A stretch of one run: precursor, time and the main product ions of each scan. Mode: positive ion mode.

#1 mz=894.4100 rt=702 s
156.1018; 138 / 241.1905; 231 / 312.2274; 686 / 313.2278; 144 / 380.2900; 190 / 408.0910; 718 / 409.0943; 127 / 539.2604; 212 / 554.1973; 127 / 557.2702; 134 / 580.1757; 427 / 592.2108; 134 / 640.3803; 173 / 665.2644; 247 / 666.3604; 179 / 693.2567; 195 / 718.2908; 457 / 719.2921; 161 / 720.3060; 999 / 721.3094; 393 / 746.2857; 533 / 747.2896; 224 / 764.2962; 910 / 765.2997; 340 / 849.3856; 359 / 850.3883; 189 / 877.3799; 700 / 878.3824; 390

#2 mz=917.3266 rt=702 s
428.1237; 80 / 561.2707; 231 / 562.2756; 104 / 704.3045; 208 / 705.3078; 150 / 784.2338; 171 / 785.2429; 345 / 786.2370; 999 / 787.2382; 413

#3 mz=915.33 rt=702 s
561.2697; 70 / 704.3060; 126 / 705.3088; 43 / 783.2519; 42 / 784.2379; 999 / 785.2404; 386 / 897.3168; 58 / 915.3352; 131

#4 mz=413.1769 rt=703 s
92.1061; 46 / 141.0517; 38 / 195.0625; 103 / 209.0775; 108 / 241.1040; 512 / 242.1080; 39 / 295.1145; 458 / 295.1463; 21 / 296.1187; 77 / 309.1299; 111 / 327.1403; 355 / 328.1450; 74 / 413.1771; 999

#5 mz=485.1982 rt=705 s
195.0623; 69 / 209.0779; 102 / 213.0729; 121 / 227.0884; 39 / 281.0986; 87 / 295.1145; 455 / 296.1175; 59 / 299.1093; 39 / 313.1249; 327 / 313.2722; 27 / 314.1282; 49 / 381.1509; 296 / 382.1550; 54 / 399.1617; 248 / 400.1647; 46 / 485.1983; 999

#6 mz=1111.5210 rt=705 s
115.0865; 143 / 200.1394; 110 / 207.1132; 75 / 214.1547; 112 / 221.1284; 78 / 280.1302; 457 / 308.1247; 999 / 309.1290; 88 / 379.1996; 74 / 393.1773; 294 / 407.1933; 236 / 446.2043; 109 / 460.2189; 100 / 529.2542; 100 / 543.2698; 79 / 545.2511; 93 / 563.2595; 343 / 564.2632; 70 / 573.2449; 195 / 577.2761; 262 / 578.2795; 85 / 587.2621; 154 / 591.2562; 347 / 592.2561; 123 / 605.2712; 247 / 606.2764; 94 / 705.3275; 124 / 719.3528; 126

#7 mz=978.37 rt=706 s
270.1229; 175 / 385.1867; 137 / 403.1958; 162 / 460.2153; 128 / 557.2520; 142 / 575.2603; 400 / 576.2668; 144 / 603.2546; 431 / 604.2578; 153 / 655.1860; 270 / 665.1731; 172 / 669.1709; 130 / 683.1808; 999 / 684.1810; 305 / 697.1932; 129 / 704.3090; 118 / 717.3342; 573 / 718.3352; 214 / 731.3491; 110 / 768.2681; 304 / 784.2321; 402 / 785.2355; 192 / 797.2603; 642 / 798.2659; 231 / 800.2039; 124 / 802.2053; 207 / 898.4537; 138 / 978.3558; 223

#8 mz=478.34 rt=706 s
97.0289; 45 / 102.0552; 46 / 172.0604; 43 / 252.2681; 74 / 270.2784; 844 / 271.2820; 168 / 288.2889; 999 / 289.2922; 179 / 294.2782; 60 / 312.2890; 216 / 313.2917; 50 / 330.2995; 195 / 331.3015; 44 / 367.3070; 524 / 368.3112; 132 / 428.3001; 62 / 442.3155; 156 / 443.3167; 42 / 460.3259; 434 / 461.3288; 120 / 478.3363; 998

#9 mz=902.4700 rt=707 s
770.2661; 999 / 771.2690; 513 / 772.2718; 122

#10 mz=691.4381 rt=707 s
237.2206; 51 / 549.4871; 999 / 550.4900; 537 / 551.4932; 107 / 682.4345; 48 / 691.4377; 593

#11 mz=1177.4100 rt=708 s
115.0867; 126 / 151.1227; 143 / 173.0705; 130 / 182.1535; 94 / 200.1391; 191 / 207.1124; 153 / 225.1016; 91 / 270.1230; 119 / 280.1302; 556 / 308.1251; 999 / 309.1282; 142 / 365.1834; 140 / 371.1709; 206 / 389.1792; 132 / 393.1774; 444 / 394.1819; 107 / 543.2336; 224 / 544.2377; 101 / 561.2448; 284 / 562.2488; 161 / 589.2405; 239 / 590.2394; 108 / 625.1609; 106 / 643.1688; 173 / 653.1547; 227 / 671.1633; 271 / 703.3207; 120 / 785.2413; 119

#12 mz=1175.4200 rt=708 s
173.0706; 90 / 200.1391; 185 / 207.1123; 87 / 280.1303; 437 / 308.1249; 999 / 309.1273; 93 / 365.1833; 196 / 371.1701; 163 / 389.1808; 97 / 393.1776; 945 / 394.1763; 87 / 543.2331; 260 / 561.2453; 317 / 562.2490; 125 / 589.2390; 327 / 623.1599; 226 / 641.1717; 252 / 651.1552; 757 / 652.1595; 270 / 669.1655; 889 / 670.1697; 247 / 703.3176; 347 / 704.3282; 91 / 783.2439; 463 / 784.2448; 164 / 811.2361; 91 / 851.2709; 146 / 868.2978; 85

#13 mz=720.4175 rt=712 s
549.3351; 41 / 549.4884; 260 / 563.5051; 44 / 564.5076; 317 / 565.5095; 45 / 578.5197; 74 / 579.5221; 43 / 691.4377; 999 / 691.9405; 683 / 692.4411; 390 / 692.9437; 75

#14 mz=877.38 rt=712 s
128.1068; 163 / 156.1017; 195 / 241.1909; 325 / 312.2274; 797 / 313.2278; 166 / 380.0954; 173 / 380.2914; 162 / 408.0911; 999 / 511.2657; 290 / 539.2619; 326 / 554.1970; 157 / 557.2703; 240 / 580.1765; 586 / 581.1798; 194 / 607.2248; 197 / 651.2084; 180 / 665.2653; 305 / 666.3652; 158 / 718.2919; 593 / 719.2914; 207 / 720.3059; 715 / 721.3136; 339 / 746.2847; 427 / 764.2971; 890 / 765.2991; 310 / 849.3833; 252 / 850.3898; 157 / 877.3817; 305

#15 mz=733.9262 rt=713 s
107.9670; 333 / 691.4379; 999 / 691.9395; 812 / 692.4413; 453 / 692.9398; 86

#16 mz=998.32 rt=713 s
173.0708; 122 / 270.1237; 178 / 385.1850; 218 / 403.1962; 326 / 557.2460; 225 / 558.2538; 69 / 575.2600; 613 / 576.2621; 190 / 603.2565; 585 / 604.2568; 197 / 637.1783; 72 / 655.1841; 406 / 656.1880; 158 / 665.1736; 201 / 683.1787; 999 / 684.1816; 354 / 685.1838; 174 / 717.3332; 506 / 718.3356; 347 / 797.2587; 442 / 798.2637; 207 / 799.2634; 148 / 800.2568; 124 / 813.2742; 72 / 918.3883; 159 / 919.3885; 70 / 966.4983; 115 / 998.3116; 304

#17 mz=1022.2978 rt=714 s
92.0992; 45 / 184.0739; 51 / 202.0127; 41 / 311.9044; 45 / 339.7766; 47 / 531.2866; 45 / 575.2557; 61 / 794.5677; 48 / 1003.3605; 68 / 1004.3614; 219 / 1005.3645; 180 / 1020.3027; 83 / 1022.2932; 999

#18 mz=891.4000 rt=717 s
128.1069; 126 / 156.1018; 188 / 241.1905; 295 / 284.1388; 140 / 326.2430; 579 / 380.0960; 166 / 394.3055; 132 / 408.0909; 999 / 409.0945; 172 / 525.2802; 198 / 553.2771; 301 / 571.2857; 184 / 580.1757; 495 / 581.1813; 134 / 654.3963; 137 / 665.2608; 232 / 680.3743; 114 / 693.2610; 182 / 732.3069; 440 / 733.3099; 195 / 734.3220; 631 / 735.3254; 268 / 760.3011; 338 / 761.3035; 154 / 778.3112; 627 / 779.3140; 297 / 863.4017; 149 / 891.3961; 233

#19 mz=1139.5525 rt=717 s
115.0868; 99 / 165.1380; 79 / 182.1542; 78 / 193.1340; 72 / 195.1492; 52 / 214.1546; 233 / 221.1284; 78 / 280.1304; 408 / 280.1633; 46 / 308.1249; 999 / 309.1266; 66 / 379.1994; 202 / 407.1925; 420 / 456.2223; 93 / 474.2346; 216 / 557.2854; 72 / 573.2808; 228 / 577.2687; 59 / 591.2917; 523 / 592.2924; 111 / 601.2781; 503 / 619.2888; 529 / 620.2903; 186 / 688.3530; 57 / 733.3651; 249 / 815.4043; 88

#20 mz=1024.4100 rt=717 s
173.0710; 76 / 225.1016; 90 / 399.2018; 225 / 417.2132; 211 / 474.2353; 79 / 571.2672; 213 / 573.2844; 69 / 589.2761; 508 / 590.2789; 82 / 617.2739; 451 / 618.2775; 76 / 669.2012; 356 / 679.1868; 288 / 683.1846; 160 / 697.1978; 999 / 698.1997; 428 / 717.3334; 75 / 731.3500; 777 / 732.3540; 278 / 797.2573; 82 / 811.2753; 792 / 812.2790; 434 / 879.3077; 102 / 992.3597; 237 / 1004.3770; 99 / 1005.3680; 733 / 1006.3636; 377 / 1007.3728; 94

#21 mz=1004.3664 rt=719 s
764.2340; 7 / 948.3860; 8 / 959.3613; 6 / 974.3710; 6 / 975.3747; 8 / 976.3682; 37 / 977.3706; 10 / 1002.3685; 81 / 1004.3660; 999

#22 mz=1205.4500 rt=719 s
115.0867; 115 / 165.1383; 145 / 173.0704; 94 / 182.1535; 106 / 193.1328; 124 / 214.1546; 173 / 221.1282; 207 / 270.1236; 121 / 280.1300; 638 / 308.1250; 999 / 309.1284; 167 / 379.1982; 155 / 385.1863; 170 / 403.1980; 115 / 407.1933; 392 / 557.2488; 203 / 575.2598; 258 / 576.2634; 130 / 603.2559; 223 / 604.2566; 88 / 639.1772; 94 / 657.1844; 170 / 667.1688; 229 / 683.1830; 88 / 685.1799; 317 / 686.1801; 102 / 717.3350; 150 / 799.2585; 127

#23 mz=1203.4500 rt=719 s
165.1382; 99 / 214.1545; 166 / 221.1280; 155 / 270.1225; 89 / 280.1299; 490 / 308.1248; 999 / 379.1986; 218 / 385.1862; 163 / 403.1964; 106 / 407.1932; 843 / 408.1921; 101 / 557.2494; 252 / 575.2595; 366 / 603.2529; 287 / 604.2562; 90 / 637.1745; 226 / 655.1866; 213 / 665.1706; 727 / 666.1749; 209 / 683.1805; 829 / 684.1834; 261 / 717.3338; 332 / 718.3356; 94 / 797.2599; 487 / 798.2634; 189 / 825.2533; 84 / 879.2997; 92 / 896.3279; 85

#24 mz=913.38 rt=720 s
603.2545; 160 / 617.2710; 100 / 782.2827; 999 / 783.2859; 392 / 913.3749; 170

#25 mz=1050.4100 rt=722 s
115.0869; 47 / 1004.3533; 42 / 1016.3844; 136 / 1017.3868; 365 / 1018.3825; 999 / 1019.3830; 509 / 1048.3846; 94 / 1050.4080; 680

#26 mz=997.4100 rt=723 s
270.1230; 157 / 402.2145; 106 / 403.1970; 140 / 557.2502; 151 / 575.2599; 331 / 589.2725; 115 / 603.2552; 345 / 617.2706; 114 / 655.1876; 213 / 665.1679; 192 / 669.1653; 136 / 683.1813; 999 / 684.1852; 272 / 685.1816; 172 / 697.1967; 207 / 699.1729; 141 / 703.3133; 150 / 717.3334; 677 / 718.3395; 294 / 731.3479; 162 / 783.2446; 153 / 797.2606; 942 / 798.2631; 338 / 799.2533; 115 / 811.2732; 174 / 900.4639; 205 / 980.3865; 293 / 981.3843; 153

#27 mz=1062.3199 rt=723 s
113.9202; 46 / 124.8564; 42 / 245.8998; 41 / 601.8675; 42 / 716.4422; 41 / 1002.3654; 596 / 1003.3704; 612 / 1004.3654; 999 / 1005.3649; 504 / 1029.3765; 67 / 1030.3910; 436 / 1031.3815; 206

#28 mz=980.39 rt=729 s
221.1283; 128 / 270.1229; 230 / 385.1872; 154 / 403.1965; 206 / 460.2188; 132 / 557.2493; 179 / 575.2599; 492 / 576.2657; 148 / 589.2789; 243 / 603.2553; 454 / 604.2579; 171 / 617.2704; 203 / 655.1873; 336 / 665.1699; 230 / 669.1898; 206 / 683.1809; 999 / 684.1843; 336 / 697.1972; 437 / 698.2007; 136 / 717.3348; 681 / 718.3365; 247 / 731.3506; 268 / 797.2596; 751 / 798.2639; 241 / 811.2786; 267 / 812.2786; 139 / 900.4568; 172 / 980.3858; 144

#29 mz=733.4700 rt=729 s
107.9671; 60 / 601.3676; 999 / 602.3707; 467 / 603.3734; 90 / 691.4382; 163 / 691.9401; 177 / 692.4426; 50 / 733.4650; 167

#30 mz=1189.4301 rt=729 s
115.0868; 203 / 173.0703; 86 / 182.1536; 101 / 207.1125; 67 / 214.1543; 98 / 221.1281; 72 / 225.1009; 97 / 270.1239; 74 / 280.1290; 395 / 308.1247; 999 / 309.1265; 57 / 379.1960; 76 / 393.1778; 244 / 407.1926; 225 / 543.2353; 89 / 561.2421; 209 / 575.2587; 108 / 589.2418; 203 / 603.2544; 66 / 637.1772; 61 / 641.1730; 98 / 665.1749; 109 / 669.1674; 353 / 670.1604; 85 / 683.1727; 216 / 703.3232; 80 / 717.3278; 71 / 783.2354; 89

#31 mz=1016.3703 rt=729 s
92.1066; 39 / 115.0865; 92 / 173.0706; 18 / 225.1035; 13 / 321.1338; 16 / 385.1847; 18 / 403.1966; 25 / 511.5779; 17 / 575.2605; 23 / 603.2566; 25 / 659.4173; 14 / 685.1786; 17 / 988.3755; 20 / 989.3785; 20 / 1014.3718; 52 / 1016.3699; 999

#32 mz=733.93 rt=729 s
107.9670; 175 / 409.0233; 58 / 575.3877; 42 / 601.3676; 999 / 602.3705; 607 / 603.3741; 141 / 691.4382; 485 / 691.9402; 381 / 692.4406; 183 / 692.9370; 52

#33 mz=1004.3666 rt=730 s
81.9175; 8 / 95.9504; 8 / 104.1072; 7 / 286.9547; 7 / 932.3746; 15 / 948.3718; 13 / 975.3729; 12 / 976.3723; 50 / 977.3545; 9 / 1002.3714; 89 / 1004.3671; 999

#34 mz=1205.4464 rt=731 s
115.0868; 153 / 165.1382; 115 / 173.0709; 91 / 193.1337; 131 / 200.1393; 126 / 221.1281; 188 / 225.1022; 76 / 270.1228; 117 / 280.1303; 554 / 308.1253; 999 / 309.1272; 169 / 365.1837; 104 / 379.1978; 77 / 385.1866; 89 / 393.1776; 321 / 399.2007; 85 / 407.1934; 123 / 417.2143; 83 / 557.2504; 84 / 571.2637; 172 / 575.2636; 117 / 589.2784; 169 / 590.2816; 105 / 617.2671; 106 / 671.2050; 115 / 681.1878; 148 / 685.1795; 117 / 699.1948; 167

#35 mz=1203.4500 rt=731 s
165.1383; 105 / 221.1270; 103 / 270.1232; 112 / 280.1304; 457 / 308.1248; 999 / 365.1840; 92 / 393.1775; 640 / 399.2033; 100 / 407.1927; 341 / 557.2507; 118 / 571.2668; 205 / 589.2713; 199 / 603.2545; 93 / 617.2682; 217 / 651.1917; 120 / 655.1916; 106 / 665.1738; 313 / 669.1993; 136 / 679.1858; 507 / 680.1894; 172 / 683.1822; 341 / 697.1969; 564 / 698.2021; 168 / 731.3447; 203 / 797.2560; 187 / 811.2766; 302 / 812.2802; 148 / 879.3031; 129

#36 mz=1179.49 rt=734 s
1145.4668; 45 / 1146.4663; 384 / 1147.2245; 49 / 1147.4631; 999 / 1148.2490; 46 / 1148.4651; 598 / 1179.4896; 698

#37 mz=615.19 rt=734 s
86.0971; 84 / 173.0705; 124 / 482.2049; 76 / 511.2434; 90 / 511.7458; 90 / 518.1746; 82 / 523.1675; 96 / 525.2416; 359 / 525.7419; 199 / 526.2461; 80 / 537.2099; 231 / 537.7144; 139 / 538.2109; 304 / 538.7118; 167 / 539.2077; 82 / 556.2006; 100 / 556.6984; 94 / 557.2004; 118 / 557.7000; 96 / 560.2330; 212 / 560.7322; 129 / 565.2042; 574 / 565.7072; 496 / 566.2043; 999 / 566.7051; 658 / 567.2054; 193 / 574.2287; 103 / 574.7342; 78

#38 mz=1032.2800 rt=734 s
173.0707; 115 / 225.1016; 112 / 270.1231; 174 / 385.1856; 158 / 403.1969; 244 / 460.2217; 158 / 541.2545; 95 / 550.1583; 96 / 557.2510; 228 / 559.2682; 103 / 575.2604; 662 / 576.2632; 280 / 603.2554; 517 / 604.2601; 192 / 637.1744; 95 / 655.1891; 420 / 656.1859; 152 / 665.1666; 222 / 683.1821; 999 / 684.1831; 376 / 717.3369; 401 / 718.3317; 181 / 797.2619; 285 / 798.2650; 124 / 952.3472; 204 / 1014.3735; 181 / 1015.3568; 95 / 1030.3641; 150

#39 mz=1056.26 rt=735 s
79.0508; 10 / 122.8447; 10 / 306.3780; 11 / 384.6818; 12 / 455.1568; 10 / 575.2625; 12 / 1028.2587; 58 / 1029.2578; 16 / 1054.2645; 37 / 1056.2567; 999

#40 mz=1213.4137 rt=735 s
92.0988; 118 / 446.2015; 68 / 805.2242; 73 / 806.2293; 138 / 807.2242; 237 / 905.2889; 66 / 906.2919; 223 / 916.2671; 140 / 1017.3837; 138 / 1018.3755; 288 / 1019.3759; 740 / 1020.3716; 308 / 1027.3628; 83 / 1028.3685; 389 / 1029.3635; 999 / 1030.3660; 439 / 1113.4349; 156 / 1114.4479; 286 / 1115.4347; 658 / 1116.4321; 266 / 1131.4559; 189 / 1132.4657; 330 / 1133.4407; 434 / 1134.4480; 321 / 1195.3914; 133 / 1196.3845; 62 / 1211.4275; 55 / 1213.4139; 560

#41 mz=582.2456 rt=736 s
146.0597; 81 / 428.6876; 89 / 429.1886; 80 / 462.2249; 51 / 485.2295; 87 / 485.7283; 49 / 490.2178; 71 / 490.7222; 76 / 498.2173; 72 / 505.2621; 279 / 505.7622; 145 / 506.2639; 64 / 519.2587; 131 / 519.7617; 68 / 524.2501; 123 / 524.7526; 132 / 525.2525; 43 / 533.2572; 999 / 533.7589; 675 / 534.2595; 277 / 534.7612; 42 / 559.2403; 56 / 568.2478; 103 / 568.7504; 63 / 582.2424; 133

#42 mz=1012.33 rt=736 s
173.0715; 135 / 225.1027; 132 / 270.1225; 224 / 385.1883; 175 / 403.1971; 201 / 420.2238; 111 / 541.2592; 88 / 557.2482; 185 / 575.2588; 490 / 576.2693; 165 / 603.2542; 407 / 604.2620; 115 / 617.2772; 93 / 637.1783; 62 / 655.1887; 305 / 665.1675; 203 / 683.1807; 745 / 684.1815; 260 / 685.1777; 63 / 717.3326; 392 / 718.3395; 155 / 731.3503; 113 / 797.2579; 430 / 798.2649; 205 / 811.2761; 112 / 813.2665; 62 / 932.4041; 61 / 1012.3434; 999

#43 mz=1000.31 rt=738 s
685.1801; 9 / 939.4736; 8 / 954.4439; 10 / 962.3319; 100 / 963.3370; 126 / 964.3310; 209 / 965.3361; 78 / 966.5045; 26 / 967.5069; 63 / 968.5043; 31 / 972.3109; 21 / 998.3091; 91 / 998.5319; 36 / 1000.3085; 999

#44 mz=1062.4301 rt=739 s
1030.3990; 931 / 1031.4017; 551 / 1062.4255; 999

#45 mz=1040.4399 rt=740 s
270.1239; 82 / 399.2028; 118 / 417.2123; 117 / 512.2861; 85 / 571.2690; 116 / 589.2767; 321 / 590.2835; 102 / 617.2713; 320 / 618.2723; 105 / 651.1937; 101 / 669.2004; 238 / 670.2063; 82 / 679.1876; 224 / 680.1894; 48 / 697.1964; 966 / 698.2000; 264 / 713.3405; 133 / 731.3492; 667 / 732.3519; 289 / 793.2669; 75 / 797.2678; 88 / 811.2770; 999 / 812.2796; 445 / 813.2797; 43 / 928.4852; 154 / 929.4877; 113 / 1008.4201; 246 / 1009.4174; 122

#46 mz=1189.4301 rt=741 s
165.1385; 106 / 193.1333; 106 / 200.1391; 171 / 221.1279; 152 / 280.1301; 464 / 308.1251; 999 / 365.1834; 193 / 385.1860; 156 / 393.1777; 920 / 394.1784; 100 / 403.1972; 96 / 442.2066; 98 / 557.2495; 250 / 575.2610; 316 / 576.2651; 92 / 603.2554; 296 / 637.1760; 236 / 655.1879; 226 / 665.1707; 769 / 666.1727; 246 / 683.1808; 915 / 684.1850; 212 / 717.3355; 321 / 718.3374; 95 / 797.2600; 440 / 798.2632; 198 / 825.2559; 106 / 865.2866; 142

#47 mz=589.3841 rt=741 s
84.0813; 41 / 142.0863; 134 / 169.0969; 367 / 187.1075; 541 / 188.1106; 43 / 205.1175; 51 / 233.1128; 999 / 234.1166; 76 / 321.2566; 117 / 339.2680; 186 / 340.2722; 56

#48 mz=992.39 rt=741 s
270.1230; 174 / 385.1845; 154 / 403.1986; 173 / 557.2531; 93 / 559.2688; 84 / 575.2609; 501 / 576.2629; 175 / 589.2593; 83 / 603.2538; 439 / 617.2675; 99 / 655.1854; 319 / 665.1701; 268 / 669.1825; 186 / 683.1800; 999 / 684.1851; 333 / 697.1964; 392 / 698.1954; 82 / 703.3227; 165 / 717.3330; 698 / 718.3376; 274 / 731.3481; 272 / 783.2430; 171 / 797.2601; 744 / 798.2604; 365 / 811.2696; 177 / 812.2744; 91 / 912.4542; 94 / 913.4676; 87

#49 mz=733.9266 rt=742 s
107.9670; 346 / 409.0231; 114 / 601.3677; 67 / 691.4379; 999 / 691.9396; 839 / 692.4414; 440

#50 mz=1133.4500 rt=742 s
80.9658; 7 / 104.1071; 12 / 116.1481; 7 / 340.0220; 7 / 600.6222; 8 / 761.8501; 8 / 1105.4435; 34 / 1115.4402; 11 / 1131.4543; 92 / 1133.4457; 999

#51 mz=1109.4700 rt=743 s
200.1396; 220 / 200.1645; 179 / 214.1551; 145 / 228.1591; 413 / 270.1240; 153 / 403.1959; 172 / 557.2472; 178 / 561.2451; 257 / 575.2607; 465 / 589.2397; 291 / 603.2545; 433 / 641.1724; 185 / 651.1552; 149 / 655.1876; 340 / 665.1706; 271 / 669.1665; 582 / 670.1717; 217 / 683.1803; 999 / 684.1873; 285 / 703.3205; 273 / 717.3336; 368 / 783.2451; 366 / 797.2593; 463 / 798.2655; 166 / 825.2539; 195 / 865.2884; 310 / 866.2892; 174 / 882.3129; 239

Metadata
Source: Theonella swinhoei
Instrument: Q Exactive
Preparation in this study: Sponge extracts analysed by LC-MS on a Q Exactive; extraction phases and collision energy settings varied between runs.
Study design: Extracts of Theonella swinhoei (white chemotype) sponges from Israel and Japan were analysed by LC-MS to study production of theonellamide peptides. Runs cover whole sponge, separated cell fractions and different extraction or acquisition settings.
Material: sponge tissue
Project: Theonella swinhoei (white chemotype)
